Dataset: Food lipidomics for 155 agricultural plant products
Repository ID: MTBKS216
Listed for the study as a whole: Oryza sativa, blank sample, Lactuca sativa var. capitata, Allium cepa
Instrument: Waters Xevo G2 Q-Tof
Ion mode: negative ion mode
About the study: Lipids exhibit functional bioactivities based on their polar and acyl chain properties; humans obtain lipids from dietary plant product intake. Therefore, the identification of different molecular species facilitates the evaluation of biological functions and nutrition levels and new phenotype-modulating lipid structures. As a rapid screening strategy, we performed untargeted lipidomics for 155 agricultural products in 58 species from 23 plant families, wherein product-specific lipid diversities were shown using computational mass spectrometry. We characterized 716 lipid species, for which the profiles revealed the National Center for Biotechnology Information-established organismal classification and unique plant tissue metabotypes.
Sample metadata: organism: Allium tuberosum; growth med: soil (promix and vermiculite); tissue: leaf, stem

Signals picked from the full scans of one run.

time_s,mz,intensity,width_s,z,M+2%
27,144.883,2.1e2,2,-,-
28,324.709,2.1e2,2,-,-
28,132.869,5.0e2,2,-,-
29,174.952,2.9e2,1,-,-
29,195.809,4.6e2,2,-,-
29,197.806,2.6e2,2,-,-
29,253.001,5.7e2,3,-,-
29,256.964,2.9e2,4,-,-
29,158.977,2.5e2,4,-,-
30,221.842,6.5e2,2,-,-
30,137.011,2.2e2,3,-,-
30,136.861,2.9e2,2,-,-
30,299.006,2.3e2,3,-,-
31,322.714,4.7e2,2,-,-
31,318.722,2.4e2,2,-,-
31,162.840,3.0e2,8,-,-
31,295.046,2.5e2,2,-,-
31,195.814,2.5e2,2,-,-
31,229.878,2.2e2,2,-,-
31,127.871,2.0e2,3,-,-
32,134.865,4.3e2,4,-,-
32,100.931,3.5e2,2,-,-
32,180.925,2.2e2,3,-,-
32,182.924,4.5e2,1,-,-
32,252.994,2.5e2,2,-,-
32,142.881,2.1e2,4,-,-
33,144.882,3.6e2,5,-,-
33,239.068,2.7e2,3,-,-
33,125.870,2.4e2,5,-,-
33,298.996,3.8e2,1,-,-
34,303.944,4.4e2,1,-,-
34,755.429,3.3e2,1,-,-
34,158.974,2.9e2,4,-,-
35,257.818,4.9e2,4,-,-
35,341.055,3.0e2,1,-,-
35,263.889,3.0e2,2,-,-
35,320.712,2.8e2,2,-,-
35,255.823,4.7e2,3,-,-
35,197.807,6.1e2,3,-,-
35,320.717,3.3e2,4,-,-
35,136.860,2.3e2,2,-,-
36,160.841,5.6e2,2,-,-
36,255.820,4.7e2,2,-,-
36,178.975,2.5e2,3,-,-
37,206.971,4.0e2,3,-,-
37,142.884,2.2e2,2,-,-
37,129.939,2.4e2,2,-,-
37,127.871,3.3e2,1,-,-
38,261.893,3.8e2,3,-,-
38,257.819,3.4e2,2,-,-
38,324.710,2.3e2,2,-,-
38,229.878,2.2e2,2,-,-
39,134.865,4.8e2,4,-,-
39,187.860,2.9e2,1,-,-
39,206.971,5.0e2,2,-,-
39,132.865,3.8e2,1,-,-
40,322.719,5.4e2,2,-,-
40,125.872,3.4e2,3,-,-
40,142.880,3.1e2,2,-,-
40,146.937,2.5e2,1,-,-
40,160.844,2.3e2,2,-,-
41,341.046,4.5e2,6,-,-
41,221.841,5.9e2,1,-,-
41,210.949,7.0e2,13,-,-
41,263.883,3.7e2,2,-,-
41,256.955,3.3e2,2,-,-
41,223.843,3.0e2,2,-,-
41,160.841,2.1e2,4,-,-
42,132.870,2.5e2,3,-,-
42,178.977,5.2e2,4,-,-
42,144.922,2.2e2,3,-,-
43,309.207,3.2e2,2,-,-
43,199.806,2.2e2,3,-,-
43,261.893,4.2e2,5,-,-
44,320.717,4.0e2,4,-,-
44,236.106,2.8e2,3,-,-
44,197.809,4.5e2,2,-,-
44,137.008,4.0e2,2,-,-
44,125.873,2.0e2,2,-,-
45,255.821,4.7e2,2,-,-
45,162.839,2.9e2,2,-,-
45,206.974,4.8e2,1,-,-
45,322.720,4.1e2,1,-,-
45,107.023,2.4e2,2,-,-
45,309.210,3.7e2,2,-,-
46,195.814,4.6e2,4,-,-
46,293.177,6.9e2,5,-,-
46,206.970,4.8e2,2,-,-
46,324.716,3.2e2,1,-,-
46,195.806,6.4e2,3,-,-
46,261.888,3.8e2,3,-,-
46,182.921,5.4e2,1,-,-
46,158.974,4.8e2,2,-,-
47,174.958,2.0e2,1,-,-
48,255.823,3.5e2,2,-,-
48,167.876,3.9e2,2,-,-
48,167.880,2.7e2,5,-,-
48,162.836,4.3e2,2,-,-
49,142.881,4.7e2,2,-,-
49,100.931,4.9e2,1,-,-
